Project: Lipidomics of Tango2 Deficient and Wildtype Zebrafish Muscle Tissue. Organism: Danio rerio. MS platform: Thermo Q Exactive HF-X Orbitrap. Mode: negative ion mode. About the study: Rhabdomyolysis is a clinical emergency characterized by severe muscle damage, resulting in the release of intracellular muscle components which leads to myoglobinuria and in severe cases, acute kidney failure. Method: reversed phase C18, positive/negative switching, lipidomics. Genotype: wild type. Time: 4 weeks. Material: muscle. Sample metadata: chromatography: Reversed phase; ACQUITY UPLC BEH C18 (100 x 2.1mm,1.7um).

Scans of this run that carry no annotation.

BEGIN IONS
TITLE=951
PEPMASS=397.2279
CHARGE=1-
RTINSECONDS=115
60.922 2
73.028 1
75.983 1
79.957 2
96.959 34
122.975 3
209.082 1
290.988 3
356.982 3
376.989 2
397.227 100
END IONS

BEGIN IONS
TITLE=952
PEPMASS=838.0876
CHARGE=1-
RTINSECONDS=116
60.920 87
103.957 36
301.707 68
558.057 35
624.719 39
702.342 67
838.079 100
END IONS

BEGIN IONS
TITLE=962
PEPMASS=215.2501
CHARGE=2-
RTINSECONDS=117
59.013 6
110.535 6
111.554 6
125.872 100
126.881 8
127.869 9
128.995 18
153.127 18
157.862 28
159.043 8
166.992 40
169.160 10
171.103 8
182.859 20
189.809 6
194.987 64
195.007 15
197.118 8
219.120 23
END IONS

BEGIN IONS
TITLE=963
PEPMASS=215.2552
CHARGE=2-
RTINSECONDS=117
60.568 11
66.510 6
66.870 7
99.452 6
116.995 10
125.873 100
127.870 9
128.995 19
134.316 6
153.092 10
153.127 14
157.862 32
159.042 11
166.993 33
167.010 6
182.860 17
194.988 54
195.006 13
197.119 15
219.096 22
END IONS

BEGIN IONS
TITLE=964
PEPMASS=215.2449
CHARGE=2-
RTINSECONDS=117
59.013 8
60.569 6
61.987 6
65.098 7
79.372 5
83.395 5
116.995 9
125.872 100
126.881 5
127.869 9
128.995 15
153.128 12
157.863 25
159.043 13
166.993 29
167.007 6
169.160 7
171.102 10
182.859 9
194.988 52
195.006 12
197.118 12
219.097 26
END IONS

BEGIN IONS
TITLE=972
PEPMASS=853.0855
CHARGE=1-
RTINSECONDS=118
60.925 9
60.927 10
97.081 6
213.015 16
215.059 100
238.844 6
311.170 10
612.737 7
618.657 6
674.574 7
853.090 60
END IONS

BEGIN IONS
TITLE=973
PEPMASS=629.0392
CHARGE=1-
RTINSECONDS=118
216.798 2
301.704 4
501.009 2
521.015 2
609.036 3
629.039 100
END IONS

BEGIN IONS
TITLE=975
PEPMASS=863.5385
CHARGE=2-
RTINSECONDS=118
215.758 36
215.784 100
243.586 12
301.661 23
367.017 13
422.707 12
435.020 38
649.039 14
1468.058 15
END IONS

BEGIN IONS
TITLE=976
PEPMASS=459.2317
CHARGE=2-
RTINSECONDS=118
52.210 2
57.130 2
60.722 2
60.761 2
60.764 3
65.532 2
73.569 2
78.958 3
124.959 2
161.873 2
179.165 2
181.012 2
191.107 20
215.766 22
217.045 2
223.864 2
245.091 59
248.884 2
253.063 8
277.218 13
301.707 3
459.229 100
END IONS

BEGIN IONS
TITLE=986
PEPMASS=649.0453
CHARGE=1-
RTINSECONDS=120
60.090 1
88.039 1
97.919 1
213.014 3
215.169 5
215.195 15
259.829 1
277.321 1
347.013 2
367.018 3
383.152 1
387.025 2
435.023 18
580.052 3
629.041 3
649.046 100
END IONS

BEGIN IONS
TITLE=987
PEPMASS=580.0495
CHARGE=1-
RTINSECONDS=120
60.910 2
61.987 2
78.958 1
209.790 1
215.075 2
215.101 10
344.121 1
367.034 8
460.300 1
471.022 1
491.052 1
559.039 2
560.042 2
580.050 100
END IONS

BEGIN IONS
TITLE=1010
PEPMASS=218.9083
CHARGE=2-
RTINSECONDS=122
60.922 33
64.809 16
88.039 19
89.024 15
132.990 24
135.025 22
137.155 15
159.681 17
170.987 34
174.989 100
175.037 40
178.992 55
179.010 15
190.991 43
198.982 56
199.001 75
END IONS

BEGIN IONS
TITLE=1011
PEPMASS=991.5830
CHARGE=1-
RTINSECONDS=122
132.850 7
277.218 100
370.858 8
440.058 8
474.266 10
END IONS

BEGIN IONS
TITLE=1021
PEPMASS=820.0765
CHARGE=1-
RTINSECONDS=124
60.920 17
112.969 13
301.705 42
461.117 11
820.075 100
END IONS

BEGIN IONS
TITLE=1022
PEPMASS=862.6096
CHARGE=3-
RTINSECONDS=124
216.743 100
435.020 29
END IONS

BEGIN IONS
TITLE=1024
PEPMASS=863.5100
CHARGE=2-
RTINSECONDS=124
60.919 100
76.684 37
200.446 32
213.015 70
284.922 39
701.642 47
END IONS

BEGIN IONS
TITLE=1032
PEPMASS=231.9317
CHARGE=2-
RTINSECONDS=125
50.529 5
54.026 5
60.730 7
60.733 7
74.282 4
78.944 4
84.938 21
96.192 5
98.953 5
99.925 100
100.932 34
113.941 11
115.920 71
116.928 51
127.869 6
128.929 6
129.936 30
134.046 6
141.936 11
142.944 31
143.951 45
144.922 26
147.946 15
157.931 8
160.046 7
175.941 97
186.933 50
187.942 64
216.052 48
218.924 11
225.265 5
253.603 6
END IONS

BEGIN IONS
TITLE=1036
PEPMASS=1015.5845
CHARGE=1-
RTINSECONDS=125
74.075 35
113.029 33
191.957 45
277.220 91
301.218 100
551.869 33
703.636 57
END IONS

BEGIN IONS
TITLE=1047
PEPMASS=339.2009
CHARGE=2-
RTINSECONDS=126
51.364 1
54.113 1
60.789 2
76.291 1
81.056 1
112.983 1
183.012 3
197.027 4
198.036 2
203.332 1
215.601 10
278.988 1
282.618 1
290.985 2
298.995 1
301.716 1
318.984 2
339.201 100
347.294 1
END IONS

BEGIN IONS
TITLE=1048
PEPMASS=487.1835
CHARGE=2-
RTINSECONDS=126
58.105 5
60.786 15
62.857 5
64.711 5
73.040 54
158.438 6
211.338 5
215.584 55
215.610 14
259.107 100
487.184 66
END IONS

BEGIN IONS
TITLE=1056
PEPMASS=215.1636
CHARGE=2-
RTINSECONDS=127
60.922 17
73.340 6
78.918 6
116.995 17
125.097 6
125.872 100
126.881 8
128.995 20
153.128 15
157.862 32
159.042 11
166.992 42
170.276 8
171.101 10
182.860 32
194.987 63
195.006 13
197.117 16
215.165 22
END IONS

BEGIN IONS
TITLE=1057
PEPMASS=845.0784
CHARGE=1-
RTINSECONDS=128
60.921 68
126.857 27
188.113 26
238.046 27
292.919 31
301.705 100
311.172 30
466.211 28
701.752 32
845.073 64
END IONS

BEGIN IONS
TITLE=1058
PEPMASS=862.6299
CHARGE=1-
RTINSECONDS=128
108.917 10
128.005 10
168.948 9
213.014 21
215.980 100
301.709 9
END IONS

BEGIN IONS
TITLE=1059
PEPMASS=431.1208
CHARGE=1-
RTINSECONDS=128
60.014 5
78.958 12
79.885 6
152.995 37
171.056 6
173.058 38
187.097 8
199.038 64
215.934 24
215.961 33
231.075 100
350.989 6
390.990 14
411.005 23
431.127 17
END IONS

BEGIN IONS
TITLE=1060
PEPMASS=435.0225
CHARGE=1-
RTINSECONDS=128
79.956 2
80.964 1
146.988 1
215.922 1
215.949 5
227.047 1
228.052 1
327.005 3
328.988 1
347.012 2
395.005 1
415.021 3
435.023 100
END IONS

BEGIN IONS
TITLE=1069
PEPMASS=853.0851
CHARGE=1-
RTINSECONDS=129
85.046 13
112.920 13
213.014 22
221.943 15
275.324 14
485.523 15
853.091 100
END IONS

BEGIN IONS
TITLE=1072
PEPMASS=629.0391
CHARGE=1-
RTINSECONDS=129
60.009 1
60.925 4
61.987 3
215.026 2
215.046 26
287.291 2
301.708 3
461.000 3
591.709 2
629.040 100
END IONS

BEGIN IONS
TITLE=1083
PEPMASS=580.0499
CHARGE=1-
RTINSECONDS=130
61.988 1
78.958 1
171.801 1
184.170 1
219.001 1
219.026 2
223.082 1
367.035 9
491.043 2
559.034 3
560.045 3
580.050 100
END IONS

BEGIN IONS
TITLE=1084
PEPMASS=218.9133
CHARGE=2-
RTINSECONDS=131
56.494 12
60.572 27
61.998 12
63.875 13
65.569 11
70.648 12
88.039 16
90.276 12
109.570 11
125.142 12
132.990 25
152.437 11
152.995 16
154.991 15
160.842 19
170.987 30
174.989 100
175.037 29
178.992 55
179.009 13
190.991 31
198.981 38
198.999 72
199.017 17
END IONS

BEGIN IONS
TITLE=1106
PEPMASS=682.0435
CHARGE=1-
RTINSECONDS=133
78.958 5
92.995 5
139.058 5
143.011 25
213.014 41
334.773 4
383.032 6
453.034 100
502.515 4
650.053 13
682.042 52
END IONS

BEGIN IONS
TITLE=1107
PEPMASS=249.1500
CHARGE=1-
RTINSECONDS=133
93.033 1
112.985 1
182.987 1
205.160 34
216.255 3
228.989 5
249.150 100
END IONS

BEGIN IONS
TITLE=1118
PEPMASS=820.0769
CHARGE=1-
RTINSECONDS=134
60.922 27
129.169 12
312.076 12
681.189 13
820.072 100
END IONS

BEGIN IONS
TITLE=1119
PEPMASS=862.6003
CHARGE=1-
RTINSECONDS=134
60.920 74
60.923 63
60.927 100
60.930 78
171.035 53
213.014 97
348.264 71
571.907 74
702.469 68
785.366 77
END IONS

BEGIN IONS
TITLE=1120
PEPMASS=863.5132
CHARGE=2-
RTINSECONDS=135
367.015 38
435.018 100
650.053 57
702.512 67
1281.896 36
END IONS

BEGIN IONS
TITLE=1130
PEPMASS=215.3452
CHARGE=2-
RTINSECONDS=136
54.267 4
60.571 6
95.224 3
125.872 100
126.881 5
127.869 8
128.995 10
138.455 3
143.267 4
153.128 6
157.863 27
159.042 6
166.992 19
170.870 4
171.103 5
182.859 11
194.987 32
195.006 8
197.118 11
219.110 19
END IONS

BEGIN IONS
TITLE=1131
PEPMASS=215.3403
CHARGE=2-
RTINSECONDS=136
60.638 5
64.437 4
69.119 4
69.368 4
72.227 3
92.696 4
98.728 4
112.729 4
116.687 4
116.995 5
125.136 4
125.872 100
126.880 5
127.870 5
128.995 8
151.911 5
153.128 7
157.862 31
159.043 6
166.992 17
167.011 5
170.870 6
171.103 7
174.712 4
182.859 11
194.987 35
195.006 12
196.814 4
197.117 5
217.344 12
217.371 16
END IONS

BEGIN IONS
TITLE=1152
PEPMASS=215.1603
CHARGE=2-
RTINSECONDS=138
59.013 6
60.922 16
62.589 6
64.275 5
90.248 4
111.748 5
116.995 6
125.872 100
126.881 7
128.995 13
147.005 7
153.128 7
157.863 34
159.042 14
166.992 29
171.103 8
182.859 23
194.987 53
195.007 15
197.119 12
END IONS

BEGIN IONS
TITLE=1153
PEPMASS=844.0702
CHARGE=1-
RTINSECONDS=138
175.099 40
325.185 100
397.197 41
844.076 58
END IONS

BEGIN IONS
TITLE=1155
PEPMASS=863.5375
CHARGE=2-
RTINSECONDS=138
147.748 12
151.998 11
215.828 100
215.855 38
291.094 10
301.662 26
367.015 16
410.984 11
435.021 32
1612.167 14
END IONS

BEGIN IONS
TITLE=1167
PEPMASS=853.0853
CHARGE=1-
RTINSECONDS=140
60.925 8
60.928 14
160.166 9
213.014 8
215.047 100
215.073 38
326.400 8
339.123 8
425.046 9
808.467 10
853.084 60
END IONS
